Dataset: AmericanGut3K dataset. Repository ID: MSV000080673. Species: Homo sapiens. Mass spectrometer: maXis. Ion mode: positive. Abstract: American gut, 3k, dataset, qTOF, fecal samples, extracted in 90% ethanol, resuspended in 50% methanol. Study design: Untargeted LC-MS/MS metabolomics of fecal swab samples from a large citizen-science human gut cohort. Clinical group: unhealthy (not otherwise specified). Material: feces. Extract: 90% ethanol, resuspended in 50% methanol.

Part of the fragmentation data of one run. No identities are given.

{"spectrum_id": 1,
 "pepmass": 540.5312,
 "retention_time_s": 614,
 "mz_values": [86.061, 101.070, 119.084, 184.010, 230.978, 240.257, 251.150, 255.269, 256.264, 266.286, 282.275, 284.295, 285.298, 291.187, 390.245, 405.368, 479.311, 480.156, 502.998, 522.352, 522.527, 523.526, 537.536, 538.289, 538.381, 538.486, 538.849, 540.534],
 "intensity_values": [8, 5, 7, 6, 6, 8, 6, 6, 11, 11, 19, 21, 10, 5, 5, 6, 7, 7, 8, 6, 52, 28, 9, 12, 8, 6, 7, 100]}

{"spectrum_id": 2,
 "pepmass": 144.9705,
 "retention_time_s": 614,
 "mz_values": [103.956, 121.966, 122.966, 123.964, 131.961],
 "intensity_values": [1, 100, 1, 4, 18]}

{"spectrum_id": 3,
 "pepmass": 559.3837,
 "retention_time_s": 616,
 "mz_values": [87.043, 132.051, 162.908, 175.078, 187.145, 290.291, 349.320, 457.274, 469.312, 487.881, 515.316, 515.407, 516.338, 516.447, 519.311, 556.293, 556.384, 556.526, 557.071, 557.483, 559.381],
 "intensity_values": [5, 5, 5, 10, 7, 6, 6, 5, 4, 7, 9, 4, 5, 6, 9, 5, 4, 4, 5, 5, 100]}

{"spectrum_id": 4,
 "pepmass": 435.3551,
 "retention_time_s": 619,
 "mz_values": [98.984, 100.988, 162.121, 164.144, 169.199, 173.021, 267.151, 376.216, 422.367],
 "intensity_values": [100, 4, 4, 5, 4, 6, 4, 7, 4]}

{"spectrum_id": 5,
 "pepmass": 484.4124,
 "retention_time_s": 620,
 "mz_values": [149.132, 162.128, 176.127, 178.127, 208.133, 311.298, 339.318, 356.166, 383.371, 423.479, 467.393, 481.302, 482.264, 482.323, 482.362, 482.432, 482.470, 484.413],
 "intensity_values": [6, 7, 8, 7, 7, 6, 10, 7, 6, 5, 6, 8, 6, 9, 7, 5, 6, 100]}

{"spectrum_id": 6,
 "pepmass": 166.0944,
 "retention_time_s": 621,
 "mz_values": [83.058, 84.043, 120.081, 123.087, 124.085, 125.075, 148.086, 150.093],
 "intensity_values": [7, 8, 6, 5, 100, 16, 18, 5]}

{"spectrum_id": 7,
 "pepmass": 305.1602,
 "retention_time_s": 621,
 "mz_values": [104.007, 190.016, 202.918, 212.239, 265.117, 303.141, 305.156],
 "intensity_values": [7, 12, 8, 13, 6, 13, 100]}

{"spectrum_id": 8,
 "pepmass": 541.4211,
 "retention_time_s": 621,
 "mz_values": [109.076, 168.038, 256.273, 273.174, 284.295, 285.262, 285.292, 287.193, 288.202, 306.206, 404.976, 419.238, 445.345, 455.239, 471.235, 480.421, 498.978, 524.510, 538.266, 538.538, 538.792, 539.017, 539.263, 539.364, 539.429, 541.428],
 "intensity_values": [4, 6, 6, 5, 24, 7, 4, 43, 18, 7, 5, 5, 5, 4, 8, 6, 12, 5, 4, 4, 4, 4, 7, 6, 9, 100]}

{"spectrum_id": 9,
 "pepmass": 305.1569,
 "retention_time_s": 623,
 "mz_values": [80.946, 91.051, 104.007, 136.110, 141.094, 147.019, 162.072, 168.048, 190.022, 212.240, 223.978, 243.073, 283.997, 303.147, 303.225, 305.156],
 "intensity_values": [5, 5, 6, 5, 6, 7, 5, 4, 10, 18, 5, 5, 8, 6, 7, 100]}

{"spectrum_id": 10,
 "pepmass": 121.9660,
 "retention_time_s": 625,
 "mz_values": [121.965, 122.060, 122.097],
 "intensity_values": [100, 4, 13]}

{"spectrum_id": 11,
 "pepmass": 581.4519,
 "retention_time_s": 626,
 "mz_values": [84.079, 87.044, 106.965, 117.089, 216.923, 283.160, 301.134, 301.228, 311.134, 325.207, 342.886, 347.036, 400.970, 438.406, 495.397, 510.982, 515.316, 519.478, 520.500, 524.273, 527.271, 537.535, 541.024, 567.354, 576.384, 578.483, 578.513, 581.454],
 "intensity_values": [5, 6, 5, 8, 6, 4, 11, 16, 6, 30, 7, 5, 4, 5, 5, 4, 6, 6, 8, 4, 5, 8, 10, 5, 6, 4, 5, 100]}

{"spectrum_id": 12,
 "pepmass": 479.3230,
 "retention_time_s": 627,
 "mz_values": [89.058, 90.058, 98.983, 123.113, 151.067, 223.036, 243.944, 246.022, 273.107, 311.140, 336.354, 361.229, 365.174, 383.904, 408.949, 421.179, 437.348, 459.276, 477.320, 479.323],
 "intensity_values": [7, 10, 7, 7, 7, 9, 6, 6, 5, 6, 4, 7, 8, 6, 9, 7, 7, 6, 10, 100]}

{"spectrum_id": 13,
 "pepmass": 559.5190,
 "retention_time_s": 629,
 "mz_values": [87.043, 90.977, 124.086, 157.087, 158.962, 170.033, 261.874, 271.152, 286.304, 300.094, 311.139, 333.194, 389.924, 393.281, 399.236, 409.367, 416.233, 447.274, 457.273, 511.315, 515.314, 516.324, 519.264, 527.970, 537.853, 541.406, 556.368, 559.523],
 "intensity_values": [5, 6, 5, 5, 5, 6, 5, 5, 7, 5, 5, 6, 7, 6, 5, 5, 7, 5, 11, 5, 5, 5, 6, 7, 6, 5, 8, 100]}

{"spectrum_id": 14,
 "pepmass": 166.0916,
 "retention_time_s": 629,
 "mz_values": [83.056, 84.046, 84.063, 108.043, 123.092, 124.087, 125.074, 148.085],
 "intensity_values": [5, 4, 4, 6, 4, 100, 13, 8]}

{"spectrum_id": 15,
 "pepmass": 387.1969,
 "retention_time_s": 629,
 "mz_values": [88.994, 90.973, 92.977, 218.922, 221.010, 227.090, 278.175, 290.910, 341.199, 342.200, 368.338, 385.157, 385.256, 385.288, 385.363, 387.200],
 "intensity_values": [3, 6, 7, 5, 3, 4, 5, 5, 11, 6, 3, 6, 11, 10, 9, 100]}

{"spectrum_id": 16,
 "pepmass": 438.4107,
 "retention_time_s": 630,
 "mz_values": [87.044, 98.983, 151.076, 162.128, 163.132, 190.021, 211.042, 213.070, 227.161, 232.970, 255.009, 267.174, 297.294, 310.250, 351.101, 363.172, 368.989, 395.204, 400.978, 401.332, 424.358, 436.412, 438.409],
 "intensity_values": [4, 15, 6, 8, 7, 8, 5, 5, 6, 4, 8, 6, 4, 7, 4, 4, 4, 7, 6, 5, 5, 7, 100]}

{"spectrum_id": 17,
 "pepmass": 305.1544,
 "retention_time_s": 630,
 "mz_values": [91.056, 114.142, 139.979, 148.015, 168.036, 170.033, 171.996, 186.049, 188.091, 190.021, 212.195, 212.239, 213.235, 218.093, 237.146, 289.167, 299.049, 303.147, 303.188, 303.301, 305.157],
 "intensity_values": [8, 5, 6, 3, 4, 7, 6, 7, 6, 10, 5, 11, 4, 5, 10, 5, 3, 17, 3, 4, 100]}
